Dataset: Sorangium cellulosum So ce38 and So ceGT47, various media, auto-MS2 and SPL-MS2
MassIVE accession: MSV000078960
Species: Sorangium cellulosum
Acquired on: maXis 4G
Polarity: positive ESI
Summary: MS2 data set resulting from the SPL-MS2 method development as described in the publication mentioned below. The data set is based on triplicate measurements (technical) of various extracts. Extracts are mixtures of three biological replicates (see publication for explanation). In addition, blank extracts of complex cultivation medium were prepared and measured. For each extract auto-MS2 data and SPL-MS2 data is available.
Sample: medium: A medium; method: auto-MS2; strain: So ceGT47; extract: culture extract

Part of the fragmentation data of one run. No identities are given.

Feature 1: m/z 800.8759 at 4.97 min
{256.1273, 130}  {273.1560, 48}  {276.1328, 71}  {327.2021, 213}  {328.2046, 49}  {355.1963, 331}  {356.1984, 97}  {398.2378, 78}  {408.2224, 72}  {426.2332, 459}  {427.2377, 80}  {432.2203, 79}  {497.3065, 57}  {525.3016, 321}  {526.3047, 64}  {568.3425, 45}  {596.3382, 159}  {597.3430, 46}  {612.3154, 43}  {630.3227, 999}  {631.3251, 314}  {632.3256, 97}

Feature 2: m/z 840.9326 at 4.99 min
{227.1755, 90}  {298.2123, 315}  {299.2153, 74}  {327.2019, 51}  {355.1971, 149}  {369.2853, 70}  {397.2795, 106}  {444.2447, 999}  {445.2469, 225}  {543.3124, 69}  {652.4011, 41}  {751.4700, 90}

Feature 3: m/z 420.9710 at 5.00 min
{181.0975, 122}  {189.1232, 67}  {199.1078, 81}  {199.1804, 664}  {200.1832, 88}  {227.1752, 999}  {228.1795, 143}  {238.1188, 411}  {239.1756, 66}  {256.1291, 406}  {284.1963, 89}  {289.1874, 104}  {298.2117, 964}  {299.2143, 168}  {323.2050, 107}  {327.2022, 163}  {341.2179, 113}  {351.2005, 157}  {355.1971, 180}  {369.2131, 154}  {369.2829, 160}  {397.2796, 254}

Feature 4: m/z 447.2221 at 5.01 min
{169.0972, 271}  {203.1393, 177}  {217.1335, 330}  {218.1365, 47}  {245.1283, 410}  {246.1314, 59}  {300.1911, 999}  {301.1943, 150}  {316.1645, 125}  {334.1756, 41}

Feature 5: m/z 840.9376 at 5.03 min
{227.1751, 89}  {298.2122, 294}  {299.2149, 51}  {327.2028, 41}  {355.1964, 179}  {369.2843, 59}  {397.2786, 104}  {444.2440, 999}  {445.2473, 226}  {446.2495, 44}  {543.3105, 65}  {614.3488, 49}  {652.4011, 44}  {751.4697, 105}  {752.4722, 53}

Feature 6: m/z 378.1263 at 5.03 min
{169.0968, 52}  {219.1492, 999}  {220.1531, 77}  {231.1709, 163}  {247.1437, 73}  {285.1241, 49}

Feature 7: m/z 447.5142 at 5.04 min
{169.0977, 269}  {203.1395, 177}  {217.1337, 344}  {218.1355, 71}  {229.1534, 54}  {245.1277, 327}  {246.1316, 133}  {247.1117, 42}  {282.1802, 47}  {300.1912, 999}  {301.1954, 211}  {316.1671, 139}  {317.1663, 53}  {334.1747, 47}  {373.1848, 58}

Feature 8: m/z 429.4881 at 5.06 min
{185.1036, 117}  {212.1410, 99}  {213.1237, 790}  {214.1265, 171}  {217.1338, 638}  {218.1374, 140}  {237.1358, 176}  {245.1288, 326}  {254.1613, 999}  {255.1646, 164}  {282.1562, 97}  {283.0573, 77}  {352.1981, 170}  {355.7037, 117}  {356.2058, 117}  {369.2236, 282}  {370.2267, 97}  {373.2335, 102}  {383.2179, 68}  {384.2015, 81}  {401.2300, 266}  {415.2369, 81}

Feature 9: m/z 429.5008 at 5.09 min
{185.1027, 202}  {194.1293, 111}  {195.1122, 160}  {212.1412, 117}  {213.1239, 820}  {217.1339, 999}  {218.1365, 175}  {237.1342, 199}  {245.1279, 370}  {254.1608, 842}  {255.1613, 145}  {272.1712, 94}  {282.1549, 155}  {351.2099, 87}  {352.1978, 214}  {355.7026, 122}  {356.2044, 139}  {369.2243, 422}  {370.2278, 102}  {383.2172, 120}  {401.2265, 328}  {402.2304, 110}

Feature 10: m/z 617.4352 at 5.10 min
{169.0964, 73}  {197.1298, 118}  {199.1078, 69}  {217.1315, 110}  {219.1484, 122}  {220.1587, 72}  {245.1295, 65}  {247.1445, 397}  {248.1464, 69}  {254.1604, 84}  {258.1453, 999}  {259.1470, 178}  {294.1800, 160}  {295.1821, 89}  {371.2278, 96}  {454.2054, 74}  {538.2993, 94}  {543.2912, 75}  {564.2723, 67}  {608.3113, 79}  {613.3426, 72}  {614.3384, 80}

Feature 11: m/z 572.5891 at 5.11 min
{183.1490, 93}  {185.1589, 51}  {197.1293, 52}  {211.1437, 112}  {212.1455, 48}  {213.1239, 999}  {214.1271, 144}  {217.1369, 76}  {229.1539, 96}  {233.1650, 247}  {234.1689, 48}  {245.1311, 71}  {261.1589, 469}  {262.1617, 105}  {283.0564, 66}  {295.0631, 96}  {312.1879, 54}  {327.2122, 78}  {341.2211, 76}  {342.1832, 52}  {360.2279, 77}  {427.2652, 42}

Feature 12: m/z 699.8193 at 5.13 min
{199.1085, 113}  {227.1025, 135}  {356.1451, 244}  {445.7220, 58}  {455.2126, 131}  {458.7281, 86}  {467.7335, 158}  {468.2367, 102}  {518.2339, 139}  {527.2714, 62}  {532.2623, 57}  {536.2737, 63}  {541.2673, 104}  {541.7681, 62}  {598.2886, 116}  {598.7860, 145}  {599.2896, 90}  {607.2950, 999}  {607.7955, 641}  {608.2979, 275}  {646.2934, 82}  {664.3391, 54}

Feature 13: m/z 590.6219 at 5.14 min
{169.1349, 77}  {197.1280, 430}  {199.1438, 78}  {217.1367, 250}  {218.1424, 57}  {229.1546, 57}  {233.1644, 107}  {245.1325, 92}  {249.1271, 126}  {263.1030, 55}  {263.1408, 83}  {280.1310, 59}  {328.1685, 54}  {342.1836, 111}  {346.1784, 999}  {347.1813, 224}  {348.1806, 123}  {467.7347, 68}  {468.2319, 58}  {535.2813, 72}  {541.2664, 77}  {541.7689, 56}

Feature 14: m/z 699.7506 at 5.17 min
{199.1082, 65}  {227.1033, 161}  {356.1443, 207}  {358.1586, 45}  {417.2114, 51}  {455.2120, 133}  {458.7278, 74}  {467.7338, 104}  {468.2368, 49}  {518.2334, 135}  {536.2726, 79}  {541.2669, 89}  {541.7684, 50}  {568.2937, 59}  {598.2919, 67}  {598.7856, 131}  {599.2841, 80}  {607.2951, 999}  {607.7963, 620}  {608.2983, 246}  {608.7985, 73}  {646.2942, 49}

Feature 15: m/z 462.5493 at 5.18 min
{183.1492, 129}  {197.1242, 59}  {211.1455, 122}  {217.1379, 63}  {224.1028, 65}  {225.1586, 65}  {227.1041, 101}  {244.1291, 999}  {245.1326, 85}  {268.1656, 136}  {282.2152, 78}  {283.0602, 55}  {296.1949, 114}  {310.2120, 99}  {320.1223, 63}  {329.1923, 56}  {351.2029, 62}  {353.2187, 78}  {356.1425, 59}  {381.2492, 76}  {393.2472, 102}  {407.2993, 62}

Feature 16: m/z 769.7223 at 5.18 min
{199.1073, 73}  {199.1811, 57}  {211.1438, 66}  {213.1598, 46}  {227.1747, 161}  {276.1543, 91}  {277.1136, 45}  {286.1333, 43}  {298.2118, 461}  {299.2149, 133}  {369.2861, 173}  {373.2066, 999}  {374.2103, 240}  {375.2092, 73}  {397.2803, 188}  {398.2791, 41}  {472.2742, 62}  {473.2788, 47}  {543.3159, 71}  {712.8607, 72}

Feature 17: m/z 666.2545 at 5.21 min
{185.1287, 167}  {240.1342, 150}  {242.1129, 67}  {260.1969, 131}  {287.1749, 70}  {313.1493, 97}  {332.1945, 153}  {389.2363, 94}  {415.1951, 57}  {441.2088, 75}  {442.2079, 62}  {491.2718, 59}  {500.2759, 999}  {500.7765, 551}  {501.2773, 166}  {512.2437, 271}  {513.2468, 91}  {573.8094, 524}  {574.3101, 453}  {574.8143, 133}  {583.3192, 58}  {611.3126, 138}

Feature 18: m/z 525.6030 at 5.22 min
{217.1366, 75}  {223.1539, 119}  {229.1547, 851}  {230.1593, 219}  {251.1499, 175}  {263.1047, 78}  {279.1437, 168}  {299.1700, 78}  {314.6818, 74}  {364.1789, 132}  {364.2321, 68}  {365.1765, 67}  {382.1888, 999}  {383.1942, 261}  {384.1861, 77}  {392.2272, 87}  {467.2774, 75}  {495.2728, 284}  {496.2764, 111}  {500.2766, 243}  {500.7783, 109}  {501.2797, 85}

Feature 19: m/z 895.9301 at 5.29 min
{249.1599, 494}  {277.1544, 805}  {278.1578, 182}  {316.1496, 584}  {390.2379, 435}  {401.2371, 198}  {417.1978, 212}  {429.2327, 284}  {477.2682, 190}  {479.2124, 124}  {506.2435, 204}  {530.2815, 129}  {574.2855, 163}  {592.2967, 999}  {593.2973, 315}  {619.3268, 191}  {677.3858, 273}  {678.3871, 160}  {693.3400, 166}  {705.3802, 627}  {706.3834, 320}  {806.4247, 253}

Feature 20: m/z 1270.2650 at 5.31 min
{259.0804, 71}  {295.1017, 149}  {309.0792, 55}  {321.0807, 106}  {325.1123, 60}  {339.0907, 136}  {381.3141, 61}  {421.3448, 424}  {422.3487, 144}  {423.3590, 57}  {439.3557, 999}  {440.3587, 301}  {441.3625, 58}  {457.3658, 450}  {458.3689, 140}  {553.3852, 55}  {571.3976, 100}  {597.3746, 90}  {615.3868, 156}  {616.3895, 90}  {633.3980, 151}  {651.4079, 72}

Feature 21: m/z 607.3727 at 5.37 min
{183.1494, 155}  {211.1439, 198}  {223.1074, 131}  {295.1644, 113}  {328.1147, 91}  {366.2153, 133}  {382.1896, 999}  {383.1927, 177}  {388.2146, 164}  {392.2168, 432}  {397.2224, 128}  {402.2156, 125}  {450.7389, 229}  {459.7487, 88}  {467.2780, 109}  {485.2795, 109}  {485.7805, 97}  {495.2726, 580}  {496.2750, 120}  {502.2443, 92}  {520.2896, 298}  {595.3167, 139}

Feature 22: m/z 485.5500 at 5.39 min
{199.1078, 353}  {211.1450, 127}  {227.1026, 556}  {239.1510, 265}  {258.1614, 156}  {283.0590, 106}  {286.1554, 133}  {288.1343, 242}  {316.1304, 323}  {328.1992, 282}  {334.6805, 158}  {345.2255, 314}  {408.2018, 134}  {413.1794, 242}  {419.7304, 174}  {425.2275, 126}  {428.7364, 999}  {429.2383, 679}  {429.7392, 144}  {442.2541, 155}  {444.2921, 485}  {445.2947, 171}

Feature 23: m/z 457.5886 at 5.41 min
{185.1651, 677}  {186.1686, 134}  {199.1790, 42}  {213.1600, 999}  {214.1630, 109}  {229.1560, 44}  {245.1863, 557}  {246.1900, 113}  {326.2423, 72}

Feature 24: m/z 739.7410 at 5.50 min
{186.0880, 127}  {199.1809, 377}  {227.1753, 343}  {257.1244, 211}  {299.1710, 717}  {300.1554, 129}  {341.2179, 560}  {356.1436, 327}  {368.1553, 162}  {384.2604, 167}  {385.1816, 298}  {395.2271, 129}  {412.2550, 999}  {413.2559, 243}  {455.2120, 418}  {476.7387, 221}  {477.2417, 148}  {497.3421, 165}  {498.2648, 151}  {525.3369, 249}  {568.2933, 134}  {696.3534, 167}

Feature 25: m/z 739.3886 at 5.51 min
{186.0884, 131}  {199.1810, 257}  {227.1753, 365}  {257.1234, 202}  {299.1715, 533}  {341.2176, 669}  {342.2204, 156}  {356.1437, 300}  {367.1713, 123}  {384.2592, 243}  {385.1819, 243}  {412.2538, 999}  {413.2567, 241}  {455.2121, 333}  {476.7388, 213}  {477.2400, 164}  {480.3185, 142}  {497.3438, 223}  {498.2649, 249}  {525.3385, 211}  {568.2939, 159}  {696.3535, 179}

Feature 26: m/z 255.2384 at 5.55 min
{171.0809, 105}  {181.0646, 244}  {182.0696, 44}  {184.0517, 43}  {198.0669, 48}  {199.0757, 999}  {200.0787, 144}  {209.0603, 78}  {211.0760, 40}  {226.0612, 48}  {227.0704, 766}  {228.0735, 104}  {237.0543, 415}  {238.0584, 58}

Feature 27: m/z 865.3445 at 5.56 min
{213.1602, 217}  {226.1186, 235}  {246.1440, 392}  {253.1167, 195}  {255.0659, 999}  {256.0681, 186}  {354.9893, 264}  {361.1873, 526}  {389.1810, 568}  {488.2498, 184}  {504.2429, 184}  {535.7777, 165}  {561.2839, 211}  {585.3004, 347}  {601.3322, 389}  {602.2767, 162}  {627.3109, 188}  {684.3672, 276}  {692.8591, 308}  {693.3600, 205}  {734.3311, 169}  {783.4369, 239}

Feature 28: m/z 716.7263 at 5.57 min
{169.0969, 41}  {233.1639, 195}  {244.1288, 716}  {245.1299, 135}  {247.1441, 44}  {255.0634, 60}  {261.1594, 888}  {262.1633, 191}  {263.1379, 68}  {263.1683, 41}  {357.2111, 145}  {358.2134, 49}  {360.2270, 999}  {361.2295, 230}  {445.2402, 57}  {445.3152, 174}  {446.3185, 86}  {457.2766, 41}  {473.3112, 206}  {474.3132, 75}  {570.3672, 48}  {692.8575, 45}

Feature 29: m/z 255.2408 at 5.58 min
{171.0805, 64}  {181.0647, 222}  {182.0697, 44}  {199.0757, 999}  {200.0790, 133}  {227.0707, 701}  {228.0738, 114}  {237.0545, 322}  {238.0580, 43}

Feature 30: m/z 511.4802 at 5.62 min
{169.1346, 65}  {183.1496, 71}  {197.1284, 117}  {211.1437, 87}  {227.1755, 61}  {228.1808, 44}  {242.1857, 72}  {255.0651, 999}  {256.0686, 219}  {257.0735, 58}  {276.1550, 106}  {293.1842, 76}  {310.2118, 61}  {389.2376, 58}  {407.2643, 72}

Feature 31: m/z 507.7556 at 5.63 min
{197.1291, 48}  {199.1824, 56}  {201.1220, 144}  {217.1347, 59}  {227.1746, 58}  {229.1186, 210}  {229.1574, 45}  {230.1214, 57}  {245.1290, 53}  {255.0652, 999}  {256.0677, 144}  {276.1553, 44}  {279.1696, 142}  {293.1871, 64}  {296.1952, 47}  {310.2093, 47}  {314.2050, 41}  {361.1857, 56}  {376.1854, 45}  {428.7337, 41}

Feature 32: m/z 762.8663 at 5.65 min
{169.0975, 162}  {219.1340, 93}  {229.1177, 180}  {282.1808, 358}  {316.1639, 174}  {360.1536, 68}  {376.1856, 226}  {387.2229, 999}  {388.1479, 113}  {388.2255, 288}  {429.2483, 73}  {431.1906, 88}  {473.2364, 166}  {510.2901, 132}  {516.2802, 92}  {534.2904, 240}  {535.2946, 92}  {544.2745, 332}  {545.2763, 115}  {629.3629, 124}  {657.3591, 327}  {658.3631, 129}

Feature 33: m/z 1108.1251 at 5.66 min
{163.0607, 91}  {259.0833, 67}  {295.1014, 90}  {321.0804, 83}  {339.0903, 98}  {381.3145, 73}  {387.2238, 92}  {403.3341, 75}  {421.3445, 815}  {422.3479, 222}  {423.3562, 66}  {439.3557, 999}  {440.3594, 517}  {457.3655, 341}  {458.3698, 152}  {544.2736, 65}  {553.3821, 90}  {571.3959, 84}  {597.3765, 111}  {615.3857, 75}  {633.3954, 89}  {762.3989, 89}

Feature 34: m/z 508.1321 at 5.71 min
{217.1336, 887}  {218.1367, 112}  {245.1288, 999}  {246.1316, 196}  {263.1390, 360}  {360.1908, 187}  {361.1943, 53}  {392.1963, 210}  {393.1985, 59}  {410.2057, 45}

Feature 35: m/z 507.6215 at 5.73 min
{217.1335, 703}  {218.1369, 113}  {245.1286, 999}  {246.1314, 192}  {263.1389, 290}  {264.1426, 50}  {360.1906, 218}  {361.1953, 42}  {392.1955, 226}  {393.1998, 53}

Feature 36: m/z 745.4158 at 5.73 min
{183.1477, 190}  {211.1437, 237}  {227.1720, 112}  {245.1281, 237}  {373.2078, 999}  {374.2108, 116}  {472.2750, 106}  {494.9483, 115}  {495.2788, 162}  {509.7740, 119}  {544.8084, 110}  {545.3096, 126}  {558.8065, 203}  {559.3077, 131}  {607.3300, 321}  {607.8339, 185}  {608.3381, 141}  {663.8779, 118}  {707.3923, 111}  {741.9163, 146}  {742.9180, 141}  {745.4080, 128}

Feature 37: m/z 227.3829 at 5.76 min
{154.1597, 326}  {168.1375, 79}  {171.1126, 50}  {184.1207, 119}  {199.1808, 999}  {200.1838, 122}

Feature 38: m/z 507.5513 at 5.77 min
{217.1339, 774}  {218.1368, 114}  {245.1285, 999}  {246.1316, 158}  {263.1390, 353}  {264.1426, 52}  {360.1905, 183}  {361.1928, 56}  {392.1966, 245}  {393.1986, 67}

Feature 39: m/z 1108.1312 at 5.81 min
{189.1637, 59}  {219.1745, 49}  {245.1890, 50}  {295.1017, 55}  {321.0823, 81}  {339.0923, 139}  {381.3138, 137}  {409.3457, 73}  {421.3458, 524}  {422.3490, 258}  {423.3578, 101}  {439.3560, 999}  {440.3598, 336}  {441.3644, 63}  {457.3650, 218}  {458.3690, 143}  {553.3842, 87}  {571.3954, 120}  {572.4051, 66}  {597.3790, 136}  {598.3871, 46}  {615.3850, 115}

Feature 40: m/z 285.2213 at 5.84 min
{197.0599, 87}  {225.0549, 165}  {229.0863, 207}  {242.0574, 344}  {243.0611, 41}  {257.0798, 53}  {270.0526, 999}  {271.0554, 163}

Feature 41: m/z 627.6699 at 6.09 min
{169.0980, 71}  {197.1290, 92}  {203.1375, 88}  {215.1390, 131}  {282.1823, 96}  {300.1917, 999}  {301.1940, 158}  {310.2121, 134}  {413.2762, 152}  {425.2760, 57}  {447.7801, 45}  {496.3155, 42}

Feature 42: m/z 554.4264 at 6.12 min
{176.1069, 228}  {187.1440, 295}  {197.1287, 182}  {211.1452, 158}  {215.1395, 256}  {221.1286, 830}  {222.1310, 153}  {227.1141, 999}  {231.1130, 330}  {243.1335, 480}  {249.0976, 144}  {249.1229, 538}  {267.1082, 268}  {277.1174, 218}  {338.1450, 341}  {344.1947, 310}  {349.7243, 199}  {356.1552, 420}  {372.1919, 130}  {390.1999, 247}  {438.3066, 127}  {469.2387, 235}

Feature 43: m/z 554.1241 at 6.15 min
{176.1079, 172}  {187.1446, 201}  {215.1398, 283}  {221.1285, 671}  {222.1308, 107}  {227.1139, 999}  {228.1168, 116}  {231.1131, 460}  {233.1653, 170}  {243.1342, 388}  {249.0987, 134}  {249.1240, 527}  {267.1086, 235}  {277.1178, 189}  {338.1457, 160}  {344.1840, 198}  {356.1545, 528}  {372.1879, 110}  {380.1913, 160}  {390.2022, 366}  {469.2383, 198}  {491.2466, 106}

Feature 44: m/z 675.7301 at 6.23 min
{169.0974, 109}  {229.1185, 117}  {300.1918, 999}  {301.1948, 168}  {316.1653, 57}  {376.1861, 96}  {388.1498, 50}  {447.2591, 182}  {448.2624, 49}  {544.2751, 45}

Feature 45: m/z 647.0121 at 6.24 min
{175.1083, 52}  {199.1808, 111}  {213.1597, 102}  {219.1493, 322}  {227.1753, 198}  {244.1293, 294}  {247.1444, 999}  {248.1472, 143}  {288.1914, 80}  {315.2054, 55}  {326.2430, 140}  {360.2281, 992}  {361.2312, 210}  {401.2744, 64}  {445.3159, 142}  {459.2955, 78}  {473.3113, 385}  {474.3140, 97}  {544.3838, 50}  {572.3800, 68}  {573.2493, 80}  {574.2520, 44}

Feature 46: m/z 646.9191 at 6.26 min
{199.1809, 108}  {213.1602, 102}  {219.1494, 242}  {227.1755, 178}  {244.1294, 415}  {247.1443, 983}  {248.1473, 155}  {288.1923, 86}  {326.2434, 111}  {346.2119, 64}  {360.2274, 999}  {361.2308, 193}  {401.2739, 66}  {445.3168, 99}  {459.2950, 76}  {460.1663, 66}  {473.3121, 311}  {474.3149, 92}  {544.3833, 60}  {572.3799, 100}  {573.2504, 86}  {644.8403, 103}

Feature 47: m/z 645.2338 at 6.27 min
{199.1804, 88}  {213.1591, 131}  {219.1491, 408}  {227.1755, 191}  {244.1293, 576}  {245.1326, 87}  {247.1440, 999}  {248.1471, 107}  {269.1752, 74}  {286.1754, 63}  {315.2062, 70}  {326.2430, 150}  {360.2277, 928}  {361.2310, 256}  {445.3154, 132}  {459.2954, 82}  {460.1659, 74}  {473.3102, 420}  {474.3144, 81}  {572.3801, 100}  {573.2496, 116}  {574.2548, 65}

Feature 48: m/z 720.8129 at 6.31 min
{169.0966, 120}  {217.1342, 244}  {245.1281, 549}  {246.1305, 109}  {282.1812, 408}  {292.1284, 214}  {316.1654, 999}  {317.1685, 263}  {351.2018, 136}  {369.2114, 224}  {401.2534, 451}  {402.2589, 94}  {405.2118, 117}  {429.2478, 511}  {430.2513, 131}  {488.2833, 145}  {498.2696, 113}  {516.2809, 294}  {517.2805, 121}  {573.3014, 358}  {574.3029, 109}  {702.3577, 108}

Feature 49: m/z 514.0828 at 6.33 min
{188.0706, 787}  {199.1079, 161}  {199.1808, 479}  {205.0979, 841}  {227.1755, 779}  {238.1193, 267}  {256.1286, 674}  {258.1431, 136}  {273.1559, 102}  {276.1348, 441}  {277.1371, 110}  {298.2119, 999}  {299.2138, 128}  {327.1677, 140}  {327.2021, 540}  {328.2065, 111}  {355.1965, 522}  {356.2003, 107}  {397.2791, 190}  {398.2395, 130}  {426.2333, 343}  {468.2786, 130}

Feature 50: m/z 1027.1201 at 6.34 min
{227.1760, 41}  {256.1289, 41}  {298.2121, 218}  {327.2028, 55}  {355.1970, 169}  {369.2847, 60}  {397.2792, 128}  {426.2339, 180}  {427.2372, 40}  {525.3019, 48}  {630.3241, 999}  {631.3264, 351}  {632.3282, 73}  {652.4008, 98}  {729.3911, 92}  {730.3931, 40}  {751.4698, 190}  {752.4737, 90}  {800.4279, 40}  {822.5070, 97}  {823.5095, 73}

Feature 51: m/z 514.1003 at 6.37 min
{188.0709, 706}  {189.0724, 114}  {199.1077, 148}  {199.1805, 438}  {205.0977, 627}  {206.1012, 117}  {227.1755, 930}  {228.1781, 137}  {238.1191, 300}  {256.1289, 547}  {258.1440, 116}  {276.1339, 438}  {298.2122, 999}  {299.2151, 225}  {327.2024, 569}  {328.2043, 121}  {355.1966, 465}  {356.1999, 133}  {397.2784, 201}  {398.2383, 169}  {426.2343, 356}  {427.2361, 114}

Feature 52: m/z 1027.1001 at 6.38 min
{227.1759, 58}  {298.2123, 221}  {299.2149, 47}  {327.2025, 56}  {355.1971, 197}  {356.1988, 56}  {369.2846, 74}  {397.2804, 109}  {426.2338, 201}  {427.2363, 57}  {525.3013, 47}  {630.3238, 999}  {631.3267, 388}  {632.3286, 78}  {652.4011, 122}  {729.3914, 79}  {751.4696, 193}  {752.4713, 92}  {800.4293, 50}  {822.5071, 131}  {823.5103, 64}

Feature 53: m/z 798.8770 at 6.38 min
{186.0866, 191}  {199.1804, 223}  {227.1750, 190}  {228.1348, 219}  {299.1716, 610}  {300.1732, 142}  {341.2188, 474}  {342.2184, 151}  {356.1450, 402}  {384.2617, 123}  {412.2555, 999}  {413.2557, 301}  {455.2126, 419}  {456.2171, 159}  {497.3431, 233}  {525.3373, 261}  {540.3002, 130}  {561.2974, 136}  {598.2863, 150}  {623.6511, 140}  {630.3252, 194}  {696.3578, 132}

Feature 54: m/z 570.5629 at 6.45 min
{183.1477, 89}  {184.0735, 999}  {185.0770, 49}  {258.1085, 100}  {283.0584, 98}  {327.1779, 49}  {342.2380, 107}  {412.2088, 372}  {414.2074, 50}  {434.2235, 49}  {452.2385, 316}  {453.2417, 87}  {516.3037, 152}  {517.3082, 50}  {534.3172, 304}  {535.3199, 125}  {536.3182, 53}  {552.3264, 619}  {553.3302, 212}  {568.3184, 55}

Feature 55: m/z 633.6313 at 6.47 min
{169.0975, 132}  {185.1281, 58}  {205.0980, 161}  {217.1341, 255}  {245.1281, 621}  {246.1331, 92}  {254.1872, 45}  {282.1811, 335}  {283.1828, 121}  {298.1553, 75}  {316.1650, 999}  {317.1688, 212}  {318.1803, 229}  {319.1846, 61}  {389.2150, 61}  {401.2535, 380}  {402.2574, 67}  {429.2487, 400}  {430.2514, 108}  {431.2511, 45}  {486.2695, 382}  {487.2748, 83}

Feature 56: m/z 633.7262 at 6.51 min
{169.0974, 182}  {205.0976, 164}  {217.1339, 294}  {218.1366, 71}  {245.1287, 565}  {246.1311, 109}  {254.1854, 64}  {282.1816, 363}  {283.1847, 67}  {298.1546, 91}  {316.1652, 999}  {317.1683, 174}  {318.1806, 287}  {319.1845, 71}  {401.2534, 335}  {402.2577, 74}  {429.2479, 524}  {430.2503, 123}  {431.2540, 50}  {486.2699, 315}  {487.2724, 63}  {615.3246, 47}

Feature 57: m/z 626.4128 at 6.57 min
{185.1652, 393}  {197.1279, 176}  {213.1585, 194}  {226.1189, 371}  {228.1354, 141}  {246.0766, 162}  {263.1020, 256}  {280.1295, 227}  {285.1181, 115}  {296.1949, 294}  {315.1693, 141}  {361.1854, 681}  {362.1898, 163}  {389.1809, 999}  {390.1829, 117}  {458.2387, 153}  {486.2326, 306}  {488.2492, 177}  {585.3008, 676}  {586.3015, 189}  {587.3116, 121}  {602.2751, 172}

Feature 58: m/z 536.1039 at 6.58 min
{183.1496, 189}  {198.1239, 210}  {211.1445, 279}  {226.1180, 749}  {268.1655, 551}  {276.1337, 333}  {277.1181, 333}  {294.1442, 216}  {310.2124, 174}  {339.2384, 220}  {353.2551, 261}  {367.2330, 221}  {374.1693, 612}  {375.1720, 188}  {381.2488, 213}  {391.1969, 999}  {392.1997, 218}  {393.2488, 265}  {411.2587, 180}  {450.2702, 207}  {452.3223, 199}  {480.3168, 214}

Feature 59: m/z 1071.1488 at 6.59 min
{268.1649, 81}  {367.2324, 107}  {381.2479, 94}  {391.1973, 466}  {392.1998, 100}  {450.2694, 83}  {452.3217, 133}  {480.3169, 151}  {481.3186, 90}  {490.2661, 127}  {563.3539, 270}  {564.3559, 99}  {567.3474, 90}  {581.3644, 235}  {582.3672, 80}  {634.4273, 83}  {652.4370, 171}  {662.4217, 792}  {663.4245, 312}  {680.4333, 999}  {681.4367, 398}  {682.4368, 87}

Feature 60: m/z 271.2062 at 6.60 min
{153.0186, 130}  {159.0446, 44}  {165.0185, 45}  {169.0643, 63}  {187.0754, 84}  {197.0601, 171}  {200.0465, 62}  {201.0544, 51}  {215.0704, 954}  {216.0736, 123}  {225.0543, 92}  {226.0609, 43}  {243.0652, 999}  {244.0687, 149}  {253.0491, 514}  {254.0518, 86}
